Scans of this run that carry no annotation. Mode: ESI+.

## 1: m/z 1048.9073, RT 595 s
strong (>30%): 1048.9120
medium (5-30%): 195.0380 264.2718 630.6212
weak (<5%): 196.0415 602.5936 618.6272 620.5939 632.6281 648.6355

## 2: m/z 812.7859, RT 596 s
strong (>30%): 812.7852
medium (5-30%): 262.2540 507.4456 509.4547 533.4584 535.4739 547.4728 561.4870 612.6090 627.5361

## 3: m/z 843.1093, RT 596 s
strong (>30%): 495.4418 569.4557
medium (5-30%): 313.2536 521.4597 545.4556 547.4759 575.5018 599.5015 625.5172 825.6983

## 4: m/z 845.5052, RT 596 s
strong (>30%): 547.4725 548.4759 599.5037 600.5071
medium (5-30%): 545.4576 546.4606 573.4881 574.4911 827.7120 828.7154

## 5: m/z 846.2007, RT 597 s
strong (>30%): 547.4725 548.4755 600.5073 828.7155
medium (5-30%): 546.4605 550.4911 572.4757 574.4916 599.5038 602.5215

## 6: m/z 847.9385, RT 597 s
strong (>30%): 548.4756 549.4794 550.4829 601.5109 602.5143 830.7224
medium (5-30%): 547.4690 575.4955 576.4999 600.5067

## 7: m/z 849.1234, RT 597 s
strong (>30%): 548.4744 549.4783 550.4825 551.4856 601.5129 602.5100 603.5170 831.7266
medium (5-30%): 547.4705 600.5054

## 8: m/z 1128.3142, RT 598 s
strong (>30%): 1128.3160
medium (5-30%): 221.0851 281.0522 341.0190 355.0715 429.0896 503.1085 1111.2870
weak (<5%): 295.1038 415.0371

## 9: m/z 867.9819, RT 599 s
strong (>30%): 262.2522 263.2561 552.5115 579.5291 586.5827 587.5836 611.4716 753.6062 849.7196 850.7522

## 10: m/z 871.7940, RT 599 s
strong (>30%): 573.4886 574.4918 576.5070 598.4924 599.5043 600.5072 854.7319
medium (5-30%): 572.4768 575.5038 597.4889

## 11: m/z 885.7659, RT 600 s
strong (>30%): 885.7559
medium (5-30%): 573.4887 574.4910 575.5034 576.5098 598.4876 599.5050 600.5060 605.5096
weak (<5%): 602.5257

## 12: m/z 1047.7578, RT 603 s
strong (>30%): 195.0367 1047.7571
medium (5-30%): 925.7351 925.7775 1029.8423
weak (<5%): 116.9701 515.4477 602.5178 604.5391

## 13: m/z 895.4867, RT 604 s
strong (>30%): 599.5040 879.7449
medium (5-30%): 549.4836 550.4846 577.5166 580.5415 597.4845 601.5162 603.5279 615.4980

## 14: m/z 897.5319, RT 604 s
strong (>30%): 599.5042 600.5074 880.7474
medium (5-30%): 597.4892 598.4924 601.5200 602.5223 862.7381 879.7447
weak (<5%): 263.2390

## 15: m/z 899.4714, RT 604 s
strong (>30%): 599.5012 600.5088 601.5121 602.5212 881.7517
medium (5-30%): 597.4932 598.4911 603.5244 882.7591 897.7693

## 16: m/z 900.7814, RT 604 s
strong (>30%): 900.7849
medium (5-30%): 600.5050 601.5103 602.5153 603.5206 883.7568
weak (<5%): 599.5015 604.5303 605.5353 882.7615

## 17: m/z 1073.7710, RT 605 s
strong (>30%): 195.0372 1073.7717
medium (5-30%): 116.9696 1055.7802
weak (<5%): 134.9813

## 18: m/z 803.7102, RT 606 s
strong (>30%): 523.4730 547.4742 575.5049 803.7089
medium (5-30%): 519.4401 521.4578 549.4941 603.5386 785.7036
weak (<5%): 313.2730

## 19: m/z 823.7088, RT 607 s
strong (>30%): 523.4661 524.4737 525.4802 526.4812 548.4745 549.4794 550.4825 576.5065 577.5101 578.5138

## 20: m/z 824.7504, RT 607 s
strong (>30%): 824.7501
medium (5-30%): 524.4702 525.4780 526.4820 549.4789 550.4842 551.4858 577.5115 578.5140 579.5162

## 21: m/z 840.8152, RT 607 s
strong (>30%): 840.8178
medium (5-30%): 262.2545 584.5769 612.6102
weak (<5%): 264.2703 364.3609 392.3912 558.5667 586.5906 825.6946

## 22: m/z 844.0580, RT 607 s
strong (>30%): 262.2552 263.2572 264.2649 586.5876 587.6028 614.6136
medium (5-30%): 549.4856 584.5715 585.5803 615.6252

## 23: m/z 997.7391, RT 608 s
strong (>30%): 195.0375 997.7349
medium (5-30%): 116.9713 649.5169 650.5264 652.5316 700.5489
weak (<5%): 699.5226 937.7294 980.8043

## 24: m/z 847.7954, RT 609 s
strong (>30%): 547.4729 548.4764 549.4882 550.4910 573.4882 574.4919 575.5035 576.5065 601.5191 602.5229

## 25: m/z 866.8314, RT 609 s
strong (>30%): 866.8334
medium (5-30%): 262.2556 584.5772 612.6107
weak (<5%): 264.2714 364.3663 586.5920 610.5964 851.7070 864.0920

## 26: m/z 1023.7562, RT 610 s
strong (>30%): 195.0370 1023.7476
medium (5-30%): 116.9700
weak (<5%): 195.0605 604.5487 674.5105 676.5471 699.5405 963.8381

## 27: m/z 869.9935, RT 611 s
strong (>30%): 262.2570 263.2553 264.2558 317.2644 535.4778 563.4783 563.5302 575.5048 577.5126 851.7101

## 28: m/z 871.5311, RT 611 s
strong (>30%): 575.5047 599.5031 855.7474
medium (5-30%): 523.4711 524.4700 573.4821 577.5188 598.4854 600.5042 604.5391

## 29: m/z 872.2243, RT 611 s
strong (>30%): 575.5033 599.5037 855.7413
medium (5-30%): 573.4882 577.5195 601.5216 837.7293 869.9896
weak (<5%): 523.4690 524.4749

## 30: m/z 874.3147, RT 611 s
strong (>30%): 575.5035 576.5071 600.5072 856.7466
medium (5-30%): 573.4876 574.4910 599.5034 602.5220
weak (<5%): 578.5211 601.5161

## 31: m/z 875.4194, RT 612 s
strong (>30%): 575.5014 576.5057 577.5096 600.5056 601.5085 857.7471
medium (5-30%): 574.4927 578.5153 599.5040 602.5192

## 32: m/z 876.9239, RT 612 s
strong (>30%): 576.5048 577.5096 578.5132 579.5157 601.5093 602.5118 603.5165 859.7557
medium (5-30%): 575.4993 600.5048

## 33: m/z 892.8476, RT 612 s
strong (>30%): 892.8471
medium (5-30%): 262.2541 612.6071
weak (<5%): 368.3889 392.3880 878.7326 890.0159

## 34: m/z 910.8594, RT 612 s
strong (>30%): 589.5195 599.4987 601.5143 892.8461
medium (5-30%): 262.2542 602.5577 612.6076 613.5197 881.7520 893.7562

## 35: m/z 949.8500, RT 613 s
strong (>30%): 600.5062 601.5188 602.5221 628.5359 650.5246 651.5364 652.5366 932.7771
medium (5-30%): 599.5005 649.5150

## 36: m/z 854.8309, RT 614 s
strong (>30%): 854.8331
medium (5-30%): 262.2541 598.5911
weak (<5%): 264.2701 378.3721 537.4885 561.4893 575.5056 600.6110 612.6116

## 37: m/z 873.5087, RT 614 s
strong (>30%): 575.5040 576.5073 599.5043 600.5077 856.7465
medium (5-30%): 573.4886 574.4905 577.5180 601.5190 855.7403

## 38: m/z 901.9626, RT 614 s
strong (>30%): 600.5080 601.5123 602.5186 603.5263 604.5301 884.7703
medium (5-30%): 599.5042 605.5412 866.7605 898.9298

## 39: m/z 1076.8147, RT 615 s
strong (>30%): 195.0372
medium (5-30%): 116.9694 196.0401

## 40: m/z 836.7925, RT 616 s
strong (>30%): 523.4713 538.4919 539.4935 549.4850 562.4917 563.4964 576.5081 577.5156
medium (5-30%): 537.4844 551.4998

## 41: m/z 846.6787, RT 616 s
strong (>30%): 547.4724 549.4879 573.4885 575.5023 601.5193
medium (5-30%): 551.5031 577.5198 829.7242
weak (<5%): 263.2386 523.4734

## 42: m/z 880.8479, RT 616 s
strong (>30%): 880.8480
medium (5-30%): 262.2547 264.2699 598.5919 600.6061
weak (<5%): 354.3784 378.3744 596.7003 612.6094 626.6280

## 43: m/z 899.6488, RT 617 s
strong (>30%): 599.5034 600.5069 601.5183 602.5217 882.7620
medium (5-30%): 576.5072 603.5350 604.5361 626.5226 864.7518

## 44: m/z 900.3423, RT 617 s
strong (>30%): 599.5039 600.5070 601.5192 602.5231 882.7621
medium (5-30%): 576.5076 603.5317 604.5380 626.5233
weak (<5%): 578.5230

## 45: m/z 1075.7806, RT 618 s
strong (>30%): 195.0372 1075.7838
medium (5-30%): 116.9696
weak (<5%): 1057.7360

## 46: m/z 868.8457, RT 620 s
strong (>30%): 868.8484
medium (5-30%): 262.2551 612.6085
weak (<5%): 264.2699 368.3909 392.3900 584.5762 586.5933 614.6242 866.0966

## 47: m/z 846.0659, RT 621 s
strong (>30%): 547.4750 548.4718 589.4864 599.5083 600.5145 603.5074
medium (5-30%): 550.4869 551.5074 576.5178 602.5253

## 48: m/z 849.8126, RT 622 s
strong (>30%): 551.5039 552.5071 575.5038 576.5074
medium (5-30%): 548.4760 549.4887 550.4921 577.5198 578.5222 604.5394

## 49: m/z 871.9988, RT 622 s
strong (>30%): 262.2543 263.2578 573.4876 574.4964 575.5028 600.5088 614.6141 615.5081 615.6194 853.7247

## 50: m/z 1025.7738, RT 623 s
strong (>30%): 195.0369 1025.7690
medium (5-30%): 116.9706 929.7560

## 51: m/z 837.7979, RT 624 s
strong (>30%): 537.4894 538.4920 563.5032 564.5071 577.5184 578.5222
medium (5-30%): 549.4898 550.4891 552.5061 592.5358

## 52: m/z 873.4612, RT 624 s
strong (>30%): 575.5011 577.5195 601.5177 857.7504
medium (5-30%): 263.2692 313.2694 574.5010 576.5013 599.5062
weak (<5%): 576.5347

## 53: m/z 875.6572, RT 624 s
strong (>30%): 575.5040 576.5074 577.5189 578.5223 601.5193 602.5233
medium (5-30%): 604.5381 858.7626
weak (<5%): 263.2388 840.7493

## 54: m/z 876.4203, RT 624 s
strong (>30%): 575.5042 576.5078 577.5184 578.5230 601.5194 602.5231
medium (5-30%): 579.5239 603.5284 604.5385 858.7632

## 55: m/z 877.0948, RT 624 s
strong (>30%): 575.5031 576.5073 577.5117 578.5220 579.5251 602.5228 603.5259
medium (5-30%): 601.5192 605.5406 859.7655

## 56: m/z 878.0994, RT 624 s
strong (>30%): 576.5081 577.5119 578.5169 579.5267 580.5291 602.5232 603.5264 604.5296
medium (5-30%): 575.5034 860.7680

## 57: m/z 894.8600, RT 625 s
strong (>30%): 894.8626
medium (5-30%): 262.2554 264.2681 612.6061 879.7438
weak (<5%): 392.3835 599.5088 601.5121 614.6223 876.7296

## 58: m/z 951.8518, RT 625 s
strong (>30%): 601.5194 602.5236 603.5341 604.5369 630.5523 651.5355 652.5380 654.5547 934.7926
medium (5-30%): 653.5527

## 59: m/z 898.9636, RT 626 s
strong (>30%): 551.5042 599.5035 601.5189 625.5191
medium (5-30%): 313.2580 577.5182 881.7579
weak (<5%): 239.2382 295.2441 603.5350

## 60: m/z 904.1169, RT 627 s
strong (>30%): 601.5150 602.5218 603.5272 604.5323 605.5419 606.5455 886.7855
medium (5-30%): 600.5076 868.7758 900.9387

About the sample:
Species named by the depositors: Homo sapiens/Rattus norvegicus
Sample: method: QTOF positive mode
Title: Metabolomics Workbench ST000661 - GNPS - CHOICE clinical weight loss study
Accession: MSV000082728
